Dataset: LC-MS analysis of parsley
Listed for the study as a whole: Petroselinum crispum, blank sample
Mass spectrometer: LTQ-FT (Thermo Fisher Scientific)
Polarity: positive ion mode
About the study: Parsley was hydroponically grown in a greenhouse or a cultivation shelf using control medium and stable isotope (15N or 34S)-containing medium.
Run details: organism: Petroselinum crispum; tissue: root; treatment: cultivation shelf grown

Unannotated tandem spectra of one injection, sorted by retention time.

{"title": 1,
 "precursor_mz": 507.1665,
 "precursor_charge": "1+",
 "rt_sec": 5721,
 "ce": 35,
 "peakList": {"193.080": 1.00, "164.967": 0.48, "489.471": 0.14, "488.738": 0.07, "447.516": 0.06}}

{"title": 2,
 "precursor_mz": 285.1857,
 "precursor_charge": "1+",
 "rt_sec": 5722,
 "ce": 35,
 "peakList": {"144.949": 1.00, "149.037": 0.41, "159.081": 0.37, "243.182": 0.32, "157.044": 0.28, "183.104": 0.22, "116.925": 0.18, "182.071": 0.18, "131.054": 0.15, "201.160": 0.14, "173.099": 0.12, "185.104": 0.12, "155.083": 0.10, "143.065": 0.10, "127.031": 0.09, "267.225": 0.09, "171.104": 0.09, "169.014": 0.09}}

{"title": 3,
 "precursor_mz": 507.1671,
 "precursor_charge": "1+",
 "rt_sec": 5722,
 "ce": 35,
 "peakList": {"192.942": 1.00, "165.070": 0.45, "160.990": 0.06, "479.314": 0.06}}

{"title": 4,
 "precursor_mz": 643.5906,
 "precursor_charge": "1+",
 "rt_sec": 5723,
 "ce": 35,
 "peakList": {"625.620": 1.00, "625.015": 0.67, "307.317": 0.21, "450.502": 0.20, "492.243": 0.20, "373.386": 0.18, "192.180": 0.17, "574.289": 0.17, "405.108": 0.16, "299.282": 0.15, "254.904": 0.14, "402.914": 0.14, "428.506": 0.12, "598.719": 0.12, "523.589": 0.11, "241.260": 0.10, "511.525": 0.10, "468.285": 0.10}}

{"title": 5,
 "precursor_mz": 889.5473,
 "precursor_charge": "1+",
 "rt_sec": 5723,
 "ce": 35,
 "peakList": {"611.286": 1.00, "551.330": 0.41, "612.415": 0.35, "552.442": 0.16, "861.661": 0.14, "862.682": 0.09, "583.324": 0.04}}

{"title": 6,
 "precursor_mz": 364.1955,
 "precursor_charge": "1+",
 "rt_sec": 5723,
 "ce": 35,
 "peakList": {"157.907": 1.00, "318.233": 0.43, "200.029": 0.29, "226.004": 0.25, "160.088": 0.17, "111.870": 0.14, "336.338": 0.10, "174.146": 0.09, "153.890": 0.09, "147.020": 0.07, "146.086": 0.06, "162.022": 0.06, "346.320": 0.05, "148.061": 0.05, "232.191": 0.05}}

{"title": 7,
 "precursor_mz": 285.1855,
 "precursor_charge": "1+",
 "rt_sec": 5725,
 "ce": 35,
 "peakList": {"144.997": 1.00, "148.969": 0.39, "159.058": 0.34, "243.130": 0.30, "156.888": 0.28, "183.131": 0.21, "116.994": 0.20, "181.973": 0.17, "130.964": 0.15, "201.082": 0.14, "171.027": 0.11, "172.986": 0.10, "155.099": 0.10, "185.082": 0.10, "143.006": 0.10, "140.997": 0.09, "127.026": 0.09, "128.925": 0.09}}

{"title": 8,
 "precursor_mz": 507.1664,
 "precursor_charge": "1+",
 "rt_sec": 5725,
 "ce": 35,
 "peakList": {"193.041": 1.00, "165.030": 0.50, "299.206": 0.09, "489.103": 0.08}}

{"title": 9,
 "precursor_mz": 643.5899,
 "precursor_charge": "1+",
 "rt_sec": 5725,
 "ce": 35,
 "peakList": {"625.546": 1.00, "569.931": 0.20, "495.457": 0.14, "515.624": 0.14, "594.418": 0.13, "280.332": 0.13, "337.015": 0.13, "597.585": 0.12, "392.011": 0.11, "323.887": 0.11, "446.049": 0.11, "527.855": 0.10, "606.322": 0.10, "582.910": 0.09, "275.065": 0.09, "531.643": 0.09, "466.473": 0.09, "433.456": 0.09}}

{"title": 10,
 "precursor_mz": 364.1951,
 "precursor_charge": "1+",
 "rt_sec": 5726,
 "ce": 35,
 "peakList": {"157.918": 1.00, "318.242": 0.25, "226.088": 0.25, "199.962": 0.21, "159.963": 0.18, "260.291": 0.17, "111.880": 0.14, "174.038": 0.08, "153.974": 0.08, "346.431": 0.07, "146.965": 0.07, "252.153": 0.07, "336.207": 0.06, "146.044": 0.06, "162.060": 0.05, "161.081": 0.04}}

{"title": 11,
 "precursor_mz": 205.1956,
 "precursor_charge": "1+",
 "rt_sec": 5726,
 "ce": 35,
 "peakList": {"148.991": 1.00, "135.011": 0.37, "109.000": 0.26, "94.966": 0.19, "121.039": 0.18, "163.092": 0.11, "123.051": 0.10, "106.935": 0.06, "81.010": 0.04}}

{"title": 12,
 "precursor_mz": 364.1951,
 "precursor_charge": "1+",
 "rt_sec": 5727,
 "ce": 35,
 "peakList": {"157.881": 1.00, "318.316": 0.30, "226.072": 0.27, "199.958": 0.24, "260.237": 0.19, "111.952": 0.16, "159.980": 0.15, "153.931": 0.11, "174.049": 0.10, "259.162": 0.07, "336.261": 0.07, "346.390": 0.07, "121.882": 0.06, "145.998": 0.05, "134.998": 0.05, "146.970": 0.04, "161.025": 0.04, "162.022": 0.04}}

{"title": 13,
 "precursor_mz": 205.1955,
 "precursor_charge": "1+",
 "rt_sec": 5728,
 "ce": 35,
 "peakList": {"149.019": 1.00, "135.015": 0.40, "108.974": 0.24, "94.937": 0.19, "121.061": 0.18, "163.021": 0.12, "122.964": 0.11, "106.993": 0.06, "80.970": 0.05}}

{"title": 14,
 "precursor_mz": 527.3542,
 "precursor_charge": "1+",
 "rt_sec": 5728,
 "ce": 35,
 "peakList": {"485.450": 1.00, "467.379": 0.83, "509.525": 0.30, "499.555": 0.18, "401.437": 0.13, "457.345": 0.12, "508.786": 0.10, "369.204": 0.10, "373.460": 0.10, "428.316": 0.10, "341.173": 0.08, "355.237": 0.08, "429.366": 0.08, "385.325": 0.07, "359.436": 0.07, "399.375": 0.07, "271.184": 0.06, "285.198": 0.06}}

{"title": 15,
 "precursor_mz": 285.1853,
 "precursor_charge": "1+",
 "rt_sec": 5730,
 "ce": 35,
 "peakList": {"145.034": 1.00, "148.959": 0.43, "159.020": 0.32, "183.047": 0.22, "243.165": 0.21, "156.985": 0.21, "116.969": 0.21, "146.034": 0.17, "130.997": 0.16, "182.018": 0.15, "201.069": 0.13, "173.010": 0.11, "143.023": 0.10, "185.017": 0.09, "127.044": 0.09, "155.101": 0.09, "146.967": 0.08, "171.104": 0.08}}

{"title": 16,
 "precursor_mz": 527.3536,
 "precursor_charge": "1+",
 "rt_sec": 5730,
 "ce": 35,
 "peakList": {"485.473": 1.00, "467.512": 0.65, "509.465": 0.29, "439.452": 0.17, "499.415": 0.16, "443.366": 0.13, "383.274": 0.10, "369.331": 0.10, "508.572": 0.09, "359.345": 0.09, "357.255": 0.08, "428.288": 0.08, "429.245": 0.08, "399.376": 0.07, "387.309": 0.07, "343.367": 0.07, "331.290": 0.07, "259.169": 0.07}}

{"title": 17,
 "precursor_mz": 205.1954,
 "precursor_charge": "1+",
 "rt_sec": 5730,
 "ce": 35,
 "peakList": {"149.059": 1.00, "135.028": 0.35, "109.079": 0.25, "95.017": 0.17, "121.011": 0.17, "163.036": 0.11, "123.056": 0.11, "106.954": 0.07, "80.944": 0.04}}

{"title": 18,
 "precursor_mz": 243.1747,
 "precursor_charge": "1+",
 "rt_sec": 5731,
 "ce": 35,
 "peakList": {"158.980": 1.00, "144.950": 0.38, "106.911": 0.35, "173.044": 0.23, "130.984": 0.19, "225.124": 0.14, "78.908": 0.09, "92.985": 0.09, "161.036": 0.08, "132.931": 0.07, "187.118": 0.06, "80.999": 0.06, "140.986": 0.06, "120.998": 0.05, "117.076": 0.05, "215.259": 0.05, "128.934": 0.05, "169.150": 0.05}}

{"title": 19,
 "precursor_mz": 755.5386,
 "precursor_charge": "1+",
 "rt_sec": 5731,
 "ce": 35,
 "peakList": {"737.476": 1.00, "736.385": 0.53, "502.554": 0.46, "391.402": 0.28, "666.205": 0.20, "592.678": 0.18, "604.971": 0.17, "536.427": 0.16, "481.434": 0.16, "576.567": 0.15, "668.618": 0.15, "323.080": 0.14, "649.361": 0.14, "584.882": 0.13, "727.583": 0.12, "709.074": 0.12, "707.556": 0.12, "671.549": 0.12}}

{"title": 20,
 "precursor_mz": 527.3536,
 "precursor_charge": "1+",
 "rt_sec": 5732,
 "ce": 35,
 "peakList": {"485.425": 1.00, "467.532": 0.75, "509.499": 0.28, "508.683": 0.15, "383.378": 0.15, "499.558": 0.15, "401.237": 0.14, "369.383": 0.11, "429.504": 0.10, "466.897": 0.09, "373.279": 0.08, "341.345": 0.08, "387.326": 0.07, "357.302": 0.06, "259.202": 0.06, "439.327": 0.06, "269.207": 0.06, "347.324": 0.05}}

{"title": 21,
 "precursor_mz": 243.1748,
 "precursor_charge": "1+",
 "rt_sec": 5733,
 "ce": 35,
 "peakList": {"158.944": 1.00, "144.980": 0.37, "106.960": 0.31, "131.004": 0.20, "173.022": 0.19, "225.188": 0.13, "92.996": 0.10, "132.980": 0.08, "161.107": 0.08, "187.027": 0.06, "215.203": 0.06, "116.983": 0.06, "80.972": 0.06, "154.993": 0.05, "140.992": 0.05, "169.063": 0.05, "120.980": 0.05, "90.994": 0.04}}

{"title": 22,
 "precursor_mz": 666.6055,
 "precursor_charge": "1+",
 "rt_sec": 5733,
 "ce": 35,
 "peakList": {"648.293": 1.00, "649.310": 0.38, "620.003": 0.18, "610.503": 0.14, "606.698": 0.12, "287.121": 0.12, "543.081": 0.11, "564.431": 0.10, "271.094": 0.10, "623.529": 0.10, "618.714": 0.10, "390.397": 0.09, "476.517": 0.08, "505.270": 0.08, "525.502": 0.08, "587.957": 0.08, "625.137": 0.08, "571.303": 0.08}}

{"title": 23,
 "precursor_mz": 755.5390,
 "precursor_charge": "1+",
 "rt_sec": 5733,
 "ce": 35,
 "peakList": {"737.395": 1.00, "736.697": 0.39, "737.998": 0.28, "622.996": 0.26, "551.758": 0.19, "368.298": 0.17, "709.384": 0.17, "503.797": 0.14, "568.257": 0.13, "719.218": 0.13, "378.104": 0.13, "427.215": 0.13, "657.191": 0.12, "508.695": 0.12, "727.548": 0.11, "695.818": 0.11, "269.335": 0.11, "649.699": 0.11}}

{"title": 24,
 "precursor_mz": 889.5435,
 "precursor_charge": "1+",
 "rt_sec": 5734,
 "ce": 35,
 "peakList": {"611.318": 1.00, "551.314": 0.42, "610.263": 0.20, "861.774": 0.18, "550.534": 0.09}}

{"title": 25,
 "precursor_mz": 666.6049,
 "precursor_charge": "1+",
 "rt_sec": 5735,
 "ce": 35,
 "peakList": {"648.516": 1.00, "407.344": 0.18, "657.035": 0.17, "527.632": 0.15, "372.045": 0.13, "408.244": 0.12, "649.206": 0.12, "620.682": 0.08, "623.763": 0.08, "414.684": 0.07, "540.895": 0.07, "616.483": 0.07, "507.722": 0.07, "420.240": 0.07, "525.315": 0.06, "287.232": 0.06, "584.713": 0.06, "523.320": 0.06}}

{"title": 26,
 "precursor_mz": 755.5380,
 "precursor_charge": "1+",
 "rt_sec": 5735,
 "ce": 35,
 "peakList": {"737.163": 1.00, "543.528": 1.00, "722.191": 0.82, "589.331": 0.82, "720.292": 0.78, "592.517": 0.71, "474.429": 0.49, "485.234": 0.48, "667.488": 0.45, "712.836": 0.45, "481.202": 0.45, "656.740": 0.39, "691.496": 0.39, "736.386": 0.39, "320.278": 0.39, "343.284": 0.36, "552.544": 0.36, "557.700": 0.33}}

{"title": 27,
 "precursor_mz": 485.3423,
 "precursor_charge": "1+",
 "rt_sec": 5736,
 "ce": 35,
 "peakList": {"457.456": 1.00, "467.398": 0.98, "359.385": 0.72, "387.389": 0.62, "369.337": 0.31, "257.154": 0.17, "367.663": 0.14, "399.414": 0.13, "373.227": 0.13, "247.248": 0.13, "439.453": 0.12, "245.164": 0.11, "343.259": 0.11, "233.175": 0.11, "217.173": 0.10, "303.380": 0.10, "357.253": 0.10, "273.289": 0.09}}

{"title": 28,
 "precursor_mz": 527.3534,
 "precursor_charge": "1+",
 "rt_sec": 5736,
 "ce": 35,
 "peakList": {"485.551": 1.00, "486.541": 0.79, "468.506": 0.77, "467.423": 0.63, "510.457": 0.45, "509.470": 0.29, "500.434": 0.17, "457.446": 0.16, "499.471": 0.15, "341.406": 0.14, "444.227": 0.13, "373.279": 0.12, "400.426": 0.12, "429.341": 0.11, "427.733": 0.10, "387.361": 0.10, "359.371": 0.10, "402.262": 0.10}}

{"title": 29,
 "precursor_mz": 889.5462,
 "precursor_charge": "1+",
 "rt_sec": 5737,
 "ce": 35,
 "peakList": {"611.330": 1.00, "551.376": 0.48, "610.453": 0.22, "861.819": 0.15, "550.359": 0.07, "861.055": 0.06, "583.410": 0.05}}

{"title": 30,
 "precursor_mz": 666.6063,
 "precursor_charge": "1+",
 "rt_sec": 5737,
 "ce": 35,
 "peakList": {"648.534": 1.00, "647.777": 0.59, "605.449": 0.36, "630.673": 0.36, "631.574": 0.34, "649.348": 0.32, "525.192": 0.30, "657.008": 0.27, "389.371": 0.19, "564.388": 0.19, "314.926": 0.17, "513.677": 0.16, "499.295": 0.16, "525.873": 0.16, "622.543": 0.16, "617.466": 0.15, "407.191": 0.15, "624.374": 0.14}}

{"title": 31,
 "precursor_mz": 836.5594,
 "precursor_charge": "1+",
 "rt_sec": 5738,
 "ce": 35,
 "peakList": {"575.624": 1.00, "313.264": 0.92, "539.322": 0.86, "563.429": 0.37, "818.647": 0.20, "337.181": 0.17, "804.512": 0.10, "817.881": 0.07, "319.178": 0.06, "435.426": 0.05, "523.569": 0.05, "793.422": 0.04, "617.706": 0.04}}

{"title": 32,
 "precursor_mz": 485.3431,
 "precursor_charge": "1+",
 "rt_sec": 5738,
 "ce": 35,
 "peakList": {"467.528": 1.00, "457.557": 0.41, "456.857": 0.36, "359.325": 0.33, "387.325": 0.27, "345.255": 0.27, "343.324": 0.25, "439.514": 0.25, "386.270": 0.16, "401.195": 0.16, "341.350": 0.15, "287.244": 0.12, "357.337": 0.12, "373.439": 0.11, "375.390": 0.11, "443.411": 0.10, "289.295": 0.10, "216.982": 0.09}}

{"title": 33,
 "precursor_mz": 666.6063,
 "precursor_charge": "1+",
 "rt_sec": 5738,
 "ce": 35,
 "peakList": {"649.491": 1.00, "623.390": 0.14, "542.271": 0.12, "650.786": 0.12, "593.293": 0.09, "599.523": 0.09, "596.574": 0.08, "635.996": 0.08, "409.412": 0.08, "407.240": 0.08, "548.482": 0.08, "569.536": 0.07, "454.133": 0.07, "631.428": 0.07, "581.916": 0.06, "617.333": 0.06, "457.711": 0.06, "605.809": 0.06}}

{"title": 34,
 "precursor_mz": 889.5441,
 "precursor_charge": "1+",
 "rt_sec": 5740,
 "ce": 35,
 "peakList": {"611.314": 1.00, "551.375": 0.44, "610.231": 0.20, "861.851": 0.14, "861.209": 0.08, "550.357": 0.07}}

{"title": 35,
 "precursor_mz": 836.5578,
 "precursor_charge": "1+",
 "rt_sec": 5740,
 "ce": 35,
 "peakList": {"313.354": 1.00, "575.638": 0.84, "539.351": 0.59, "563.342": 0.39, "337.329": 0.36, "818.784": 0.21, "804.594": 0.17, "801.443": 0.13, "819.567": 0.12, "355.296": 0.08, "405.355": 0.06, "634.949": 0.06, "762.442": 0.05, "799.617": 0.05, "465.336": 0.05, "331.008": 0.04, "610.225": 0.04}}

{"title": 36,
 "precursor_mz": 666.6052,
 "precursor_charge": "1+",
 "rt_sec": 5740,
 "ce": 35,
 "peakList": {"649.636": 1.00, "649.019": 0.21, "631.411": 0.13, "535.443": 0.11, "607.593": 0.10, "618.595": 0.09, "582.275": 0.08, "581.258": 0.07, "439.396": 0.07, "658.356": 0.07, "522.684": 0.06, "429.200": 0.06, "233.040": 0.05, "479.723": 0.05, "487.342": 0.05, "493.368": 0.05, "625.607": 0.05, "407.252": 0.05}}

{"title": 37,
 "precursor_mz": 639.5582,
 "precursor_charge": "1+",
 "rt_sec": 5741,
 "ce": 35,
 "peakList": {"389.371": 1.00, "621.474": 0.84, "387.275": 0.37, "406.962": 0.36, "611.701": 0.29, "579.893": 0.11, "540.996": 0.09, "233.076": 0.09, "583.308": 0.08, "369.444": 0.08, "359.205": 0.08, "594.622": 0.06, "572.479": 0.05, "544.696": 0.05, "593.620": 0.05, "573.112": 0.05, "607.341": 0.04}}

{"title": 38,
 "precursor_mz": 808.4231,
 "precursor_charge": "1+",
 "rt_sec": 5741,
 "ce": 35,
 "peakList": {"790.579": 1.00, "558.456": 0.41, "687.468": 0.32, "500.532": 0.30, "612.519": 0.27, "746.485": 0.24, "630.499": 0.20, "733.488": 0.20, "566.614": 0.18, "715.459": 0.17, "568.407": 0.13, "789.673": 0.12, "678.602": 0.12, "669.569": 0.11, "772.596": 0.11, "679.662": 0.10, "560.421": 0.10, "501.441": 0.09}}

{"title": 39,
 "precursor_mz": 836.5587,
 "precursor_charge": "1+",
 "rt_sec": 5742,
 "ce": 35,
 "peakList": {"313.344": 1.00, "575.619": 0.80, "539.488": 0.69, "563.402": 0.48, "337.207": 0.31, "818.833": 0.24, "801.737": 0.18, "818.126": 0.10, "783.552": 0.09, "794.829": 0.09, "588.463": 0.08, "635.324": 0.07, "496.535": 0.05, "447.019": 0.05, "747.520": 0.04, "752.607": 0.04, "754.979": 0.04}}

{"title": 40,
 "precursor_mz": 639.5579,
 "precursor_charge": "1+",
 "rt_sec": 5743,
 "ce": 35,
 "peakList": {"389.297": 1.00, "621.491": 0.77, "406.948": 0.31, "387.227": 0.22, "371.394": 0.14, "611.714": 0.13, "369.220": 0.12, "567.449": 0.10, "604.331": 0.08, "430.041": 0.07, "579.795": 0.07, "525.295": 0.06, "232.851": 0.05, "359.263": 0.04, "435.426": 0.04, "597.810": 0.04}}

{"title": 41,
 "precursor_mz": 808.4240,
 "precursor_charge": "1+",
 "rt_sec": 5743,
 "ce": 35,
 "peakList": {"790.610": 1.00, "687.504": 0.60, "612.507": 0.56, "558.432": 0.48, "630.487": 0.40, "733.509": 0.34, "500.483": 0.29, "746.658": 0.27, "789.941": 0.25, "584.550": 0.18, "715.578": 0.18, "501.488": 0.16, "772.664": 0.15, "483.538": 0.15, "646.543": 0.15, "566.510": 0.14, "705.578": 0.13, "568.565": 0.13}}

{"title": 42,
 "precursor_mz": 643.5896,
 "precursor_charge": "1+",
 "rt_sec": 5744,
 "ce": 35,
 "peakList": {"626.352": 1.00, "627.394": 0.25, "609.226": 0.18, "503.366": 0.15, "583.831": 0.13, "585.325": 0.12, "595.020": 0.09, "502.488": 0.08, "635.308": 0.08, "476.453": 0.07, "489.444": 0.05, "577.545": 0.05, "272.228": 0.05, "447.090": 0.05, "552.352": 0.04, "419.379": 0.04, "541.301": 0.04}}

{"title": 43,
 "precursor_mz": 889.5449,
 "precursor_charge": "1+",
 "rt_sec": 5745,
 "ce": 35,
 "peakList": {"611.293": 1.00, "551.325": 0.41, "612.375": 0.30, "861.681": 0.14, "552.326": 0.13, "862.639": 0.09}}

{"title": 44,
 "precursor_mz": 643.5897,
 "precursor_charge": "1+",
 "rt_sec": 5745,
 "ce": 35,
 "peakList": {"626.557": 1.00, "503.444": 0.22, "566.478": 0.17, "635.900": 0.14, "446.976": 0.14, "595.434": 0.10, "609.319": 0.08, "221.247": 0.08, "263.243": 0.07, "386.064": 0.07, "378.298": 0.07, "364.334": 0.07, "336.283": 0.07, "302.162": 0.06, "601.720": 0.06, "250.291": 0.06, "224.927": 0.05, "612.667": 0.05}}

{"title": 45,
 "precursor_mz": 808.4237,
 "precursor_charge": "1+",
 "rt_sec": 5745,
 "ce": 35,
 "peakList": {"790.519": 1.00, "558.423": 0.65, "612.534": 0.40, "733.460": 0.29, "500.534": 0.27, "687.415": 0.26, "630.407": 0.21, "584.475": 0.15, "746.654": 0.15, "646.497": 0.14, "762.336": 0.14, "715.515": 0.14, "705.501": 0.13, "474.560": 0.13, "744.620": 0.10, "540.469": 0.10, "789.535": 0.10, "608.709": 0.09}}

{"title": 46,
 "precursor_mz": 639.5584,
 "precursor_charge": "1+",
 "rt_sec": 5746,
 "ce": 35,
 "peakList": {"389.432": 1.00, "621.640": 0.64, "406.718": 0.48, "387.263": 0.32, "611.639": 0.27, "620.909": 0.20, "578.230": 0.12, "204.984": 0.11, "371.128": 0.08, "607.449": 0.08, "507.362": 0.08, "405.051": 0.07, "219.105": 0.07, "484.442": 0.05, "373.229": 0.05, "481.468": 0.05, "478.510": 0.05, "355.440": 0.05}}

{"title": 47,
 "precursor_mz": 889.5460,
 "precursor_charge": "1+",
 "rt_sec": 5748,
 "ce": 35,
 "peakList": {"611.307": 1.00, "551.351": 0.42, "612.361": 0.32, "552.335": 0.15, "861.702": 0.13, "862.774": 0.09}}

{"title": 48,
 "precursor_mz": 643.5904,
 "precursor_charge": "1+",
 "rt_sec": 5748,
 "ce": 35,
 "peakList": {"625.338": 1.00, "457.305": 0.50, "576.923": 0.49, "279.223": 0.48, "445.943": 0.43, "579.035": 0.43, "293.302": 0.41, "572.123": 0.35, "197.246": 0.34, "636.574": 0.34, "597.099": 0.34, "401.277": 0.34, "505.371": 0.32, "325.290": 0.32, "560.685": 0.30, "397.330": 0.27, "297.188": 0.27, "211.070": 0.25}}

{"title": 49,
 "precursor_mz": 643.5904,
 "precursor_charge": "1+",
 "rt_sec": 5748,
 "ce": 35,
 "peakList": {"626.436": 1.00, "503.548": 0.13, "627.462": 0.12, "588.556": 0.12, "490.565": 0.10, "595.308": 0.09, "634.950": 0.09, "528.508": 0.08, "399.059": 0.08, "368.266": 0.07, "572.468": 0.07, "438.331": 0.07, "218.115": 0.07, "372.087": 0.06, "276.026": 0.06, "339.373": 0.06, "395.757": 0.06, "601.190": 0.06}}

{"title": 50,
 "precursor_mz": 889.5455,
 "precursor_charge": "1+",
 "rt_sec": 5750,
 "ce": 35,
 "peakList": {"611.293": 1.00, "551.368": 0.42, "612.401": 0.31, "552.350": 0.14, "861.701": 0.13, "862.769": 0.08}}

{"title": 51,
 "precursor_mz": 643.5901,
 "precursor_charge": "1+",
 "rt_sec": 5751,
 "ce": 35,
 "peakList": {"625.537": 1.00, "624.700": 0.43, "597.197": 0.39, "356.386": 0.22, "389.192": 0.21, "626.157": 0.19, "567.643": 0.19, "581.629": 0.18, "583.724": 0.16, "558.591": 0.15, "588.554": 0.15, "611.750": 0.14, "410.827": 0.12, "387.409": 0.12, "565.576": 0.12, "461.286": 0.12, "620.632": 0.11, "326.187": 0.11}}

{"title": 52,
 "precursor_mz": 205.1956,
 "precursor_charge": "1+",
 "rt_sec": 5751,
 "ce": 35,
 "peakList": {"149.096": 1.00, "135.082": 0.38, "108.939": 0.26, "94.922": 0.18, "121.032": 0.17, "163.098": 0.12, "123.003": 0.10, "106.969": 0.06, "80.953": 0.04}}

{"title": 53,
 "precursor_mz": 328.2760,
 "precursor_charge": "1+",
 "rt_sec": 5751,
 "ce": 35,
 "peakList": {"310.263": 1.00, "309.367": 0.61, "271.240": 0.16, "272.284": 0.12, "249.225": 0.07, "250.301": 0.07, "143.042": 0.06, "129.025": 0.06, "213.194": 0.05, "282.345": 0.05, "227.194": 0.05, "111.040": 0.05, "292.337": 0.05}}

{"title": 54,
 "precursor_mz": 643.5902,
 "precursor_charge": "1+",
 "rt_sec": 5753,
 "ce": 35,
 "peakList": {"625.443": 1.00, "626.632": 0.34, "624.323": 0.19, "613.409": 0.14, "606.509": 0.14, "369.407": 0.13, "410.449": 0.13, "398.369": 0.13, "538.270": 0.12, "477.324": 0.12, "597.441": 0.12, "407.224": 0.12, "364.302": 0.12, "527.320": 0.11, "483.916": 0.11, "629.639": 0.11, "598.317": 0.11, "363.317": 0.11}}

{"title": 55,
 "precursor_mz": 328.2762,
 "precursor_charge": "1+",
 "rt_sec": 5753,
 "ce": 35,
 "peakList": {"310.315": 1.00, "309.255": 0.37, "271.250": 0.13, "272.233": 0.10, "292.333": 0.06, "250.267": 0.05, "228.078": 0.05, "129.000": 0.04}}

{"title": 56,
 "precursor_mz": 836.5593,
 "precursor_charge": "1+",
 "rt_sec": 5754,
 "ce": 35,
 "peakList": {"539.415": 1.00, "313.374": 0.89, "575.452": 0.63, "337.404": 0.41, "563.298": 0.35, "540.498": 0.22, "576.391": 0.21, "314.298": 0.16, "819.322": 0.16, "820.232": 0.15, "801.598": 0.13, "465.166": 0.11, "802.559": 0.08, "461.402": 0.06, "704.416": 0.06, "354.811": 0.05, "784.209": 0.04, "778.718": 0.04}}

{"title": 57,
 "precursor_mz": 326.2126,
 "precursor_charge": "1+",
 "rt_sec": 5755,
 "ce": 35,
 "peakList": {"198.080": 1.00, "284.212": 0.61, "308.335": 0.54, "283.211": 0.43, "298.328": 0.21, "227.130": 0.19, "240.146": 0.18, "226.097": 0.17, "269.220": 0.17, "266.277": 0.13, "268.173": 0.12, "282.226": 0.12, "212.159": 0.09, "182.146": 0.08, "184.108": 0.08, "307.214": 0.08, "228.237": 0.07, "254.296": 0.07}}

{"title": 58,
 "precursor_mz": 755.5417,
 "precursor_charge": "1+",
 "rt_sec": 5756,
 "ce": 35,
 "peakList": {"737.167": 1.00, "724.584": 0.52, "465.561": 0.45, "551.453": 0.32, "405.390": 0.29, "673.928": 0.29, "457.330": 0.26, "691.072": 0.26, "633.634": 0.26, "669.565": 0.24, "526.889": 0.24, "554.690": 0.24, "517.425": 0.23, "711.660": 0.23, "474.204": 0.23, "442.496": 0.22, "441.408": 0.20, "432.840": 0.20}}

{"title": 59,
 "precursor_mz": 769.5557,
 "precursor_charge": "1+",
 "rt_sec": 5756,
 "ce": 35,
 "peakList": {"751.644": 1.00, "507.583": 0.48, "491.563": 0.42, "733.400": 0.40, "519.208": 0.40, "468.300": 0.37, "310.112": 0.32, "667.336": 0.31, "723.575": 0.30, "632.637": 0.29, "537.576": 0.28, "458.047": 0.28, "734.416": 0.26, "685.637": 0.25, "431.197": 0.23, "671.394": 0.23, "407.297": 0.23, "563.335": 0.20}}

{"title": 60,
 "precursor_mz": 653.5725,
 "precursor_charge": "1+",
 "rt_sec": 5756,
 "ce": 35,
 "peakList": {"635.546": 1.00, "383.465": 0.19, "271.292": 0.11, "272.226": 0.11, "401.321": 0.10, "403.355": 0.09, "273.112": 0.07, "204.906": 0.07, "521.313": 0.06, "313.204": 0.04, "625.643": 0.04}}

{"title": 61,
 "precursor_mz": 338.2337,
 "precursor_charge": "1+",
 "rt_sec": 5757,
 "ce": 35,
 "peakList": {"235.181": 1.00, "321.379": 0.05, "320.255": 0.04}}

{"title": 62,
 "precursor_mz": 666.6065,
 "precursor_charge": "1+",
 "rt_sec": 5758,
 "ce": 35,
 "peakList": {"648.949": 1.00, "647.993": 0.52, "607.281": 0.33, "620.617": 0.30, "631.301": 0.26, "625.145": 0.24, "569.533": 0.23, "621.418": 0.21, "451.293": 0.21, "649.651": 0.21, "598.079": 0.20, "274.769": 0.20, "285.154": 0.15, "656.950": 0.15, "520.629": 0.14, "525.462": 0.14, "486.054": 0.13, "398.001": 0.13}}

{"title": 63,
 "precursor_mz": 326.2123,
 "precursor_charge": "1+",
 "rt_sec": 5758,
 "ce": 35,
 "peakList": {"198.028": 1.00, "308.288": 0.67, "284.239": 0.63, "283.221": 0.48, "227.109": 0.22, "240.184": 0.21, "226.055": 0.20, "298.256": 0.20, "269.198": 0.16, "266.324": 0.15, "212.155": 0.12, "282.229": 0.11, "268.209": 0.11, "182.205": 0.10, "184.089": 0.10, "307.338": 0.09, "228.156": 0.09, "210.129": 0.09}}

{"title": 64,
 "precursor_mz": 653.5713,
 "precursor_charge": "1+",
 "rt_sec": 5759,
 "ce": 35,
 "peakList": {"635.527": 1.00, "383.367": 0.29, "271.069": 0.14, "521.083": 0.14, "273.190": 0.12, "369.419": 0.09, "389.356": 0.08, "401.463": 0.07, "400.696": 0.06, "406.770": 0.05, "272.115": 0.05, "636.420": 0.05, "599.503": 0.04}}

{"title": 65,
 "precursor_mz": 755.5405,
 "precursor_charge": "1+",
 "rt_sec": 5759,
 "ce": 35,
 "peakList": {"736.644": 1.00, "653.472": 0.44, "709.247": 0.36, "655.337": 0.34, "393.283": 0.32, "644.642": 0.32, "652.784": 0.32, "509.351": 0.31, "601.680": 0.29, "732.588": 0.29, "737.281": 0.28, "443.830": 0.26, "613.628": 0.26, "407.291": 0.24, "695.179": 0.23, "537.169": 0.23, "489.454": 0.22, "588.727": 0.22}}

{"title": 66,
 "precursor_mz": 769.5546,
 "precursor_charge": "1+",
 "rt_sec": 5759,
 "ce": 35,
 "peakList": {"751.470": 1.00, "750.692": 0.39, "557.458": 0.20, "725.535": 0.16, "737.084": 0.15, "640.511": 0.14, "597.265": 0.12, "559.677": 0.12, "590.052": 0.12, "499.436": 0.11, "521.343": 0.11, "536.290": 0.11, "491.329": 0.10, "558.723": 0.10, "525.442": 0.10, "561.335": 0.09, "730.140": 0.09, "605.466": 0.09}}

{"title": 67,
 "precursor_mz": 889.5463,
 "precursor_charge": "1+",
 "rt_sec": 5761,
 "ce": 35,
 "peakList": {"611.374": 1.00, "551.392": 0.52, "610.542": 0.30, "861.698": 0.20, "550.545": 0.11}}

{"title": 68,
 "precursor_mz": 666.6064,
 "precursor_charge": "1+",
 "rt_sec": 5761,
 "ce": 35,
 "peakList": {"648.521": 1.00, "622.163": 0.34, "630.374": 0.21, "569.616": 0.13, "619.505": 0.13, "287.317": 0.13, "639.220": 0.13, "213.187": 0.12, "380.715": 0.12, "504.332": 0.11, "460.713": 0.10, "548.631": 0.10, "395.302": 0.10, "609.382": 0.10, "533.943": 0.09, "350.226": 0.08, "623.751": 0.08, "264.859": 0.08}}

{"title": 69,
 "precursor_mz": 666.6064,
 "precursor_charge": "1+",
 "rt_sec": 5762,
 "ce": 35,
 "peakList": {"649.564": 1.00, "586.636": 0.14, "607.351": 0.13, "459.410": 0.12, "635.408": 0.11, "650.387": 0.10, "525.288": 0.08, "429.277": 0.07, "497.368": 0.07, "509.191": 0.05, "279.271": 0.05, "620.614": 0.05, "526.640": 0.05, "332.340": 0.05, "582.212": 0.05, "608.000": 0.05, "421.283": 0.04, "259.023": 0.04}}

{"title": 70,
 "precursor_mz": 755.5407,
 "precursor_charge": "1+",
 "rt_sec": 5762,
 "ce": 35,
 "peakList": {"737.317": 1.00, "702.784": 0.33, "659.214": 0.30, "691.713": 0.27, "731.612": 0.26, "723.643": 0.26, "583.549": 0.25, "695.261": 0.24, "688.322": 0.23, "507.588": 0.22, "680.029": 0.22, "529.693": 0.21, "373.653": 0.18, "580.440": 0.18, "628.626": 0.17, "352.902": 0.16, "551.738": 0.16, "694.591": 0.16}}

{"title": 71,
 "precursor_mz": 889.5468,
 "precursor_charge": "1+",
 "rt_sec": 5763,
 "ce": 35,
 "peakList": {"611.321": 1.00, "551.458": 0.40, "610.264": 0.22, "861.775": 0.17, "550.597": 0.11}}

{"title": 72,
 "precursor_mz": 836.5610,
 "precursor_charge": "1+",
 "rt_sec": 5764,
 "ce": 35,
 "peakList": {"539.396": 1.00, "313.336": 0.94, "575.609": 0.79, "337.321": 0.37, "563.343": 0.31, "801.637": 0.21, "818.504": 0.15, "790.397": 0.08, "263.213": 0.08, "804.404": 0.07, "330.988": 0.07, "800.893": 0.05, "715.470": 0.04, "751.286": 0.04}}

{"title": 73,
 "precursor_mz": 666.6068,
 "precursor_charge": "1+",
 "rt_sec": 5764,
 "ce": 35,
 "peakList": {"649.367": 1.00, "635.457": 0.31, "309.310": 0.25, "417.268": 0.19, "458.446": 0.17, "423.426": 0.16, "634.470": 0.15, "632.338": 0.15, "639.594": 0.14, "389.336": 0.14, "526.678": 0.13, "459.862": 0.12, "631.677": 0.12, "435.252": 0.12, "547.550": 0.11, "481.475": 0.11, "599.409": 0.11, "600.648": 0.10}}

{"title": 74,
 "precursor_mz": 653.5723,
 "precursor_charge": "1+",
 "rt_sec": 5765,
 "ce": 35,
 "peakList": {"635.613": 1.00, "383.409": 0.26, "521.109": 0.12, "401.195": 0.07, "443.704": 0.06, "406.964": 0.05, "389.323": 0.05, "201.063": 0.05, "272.173": 0.05, "519.916": 0.05}}
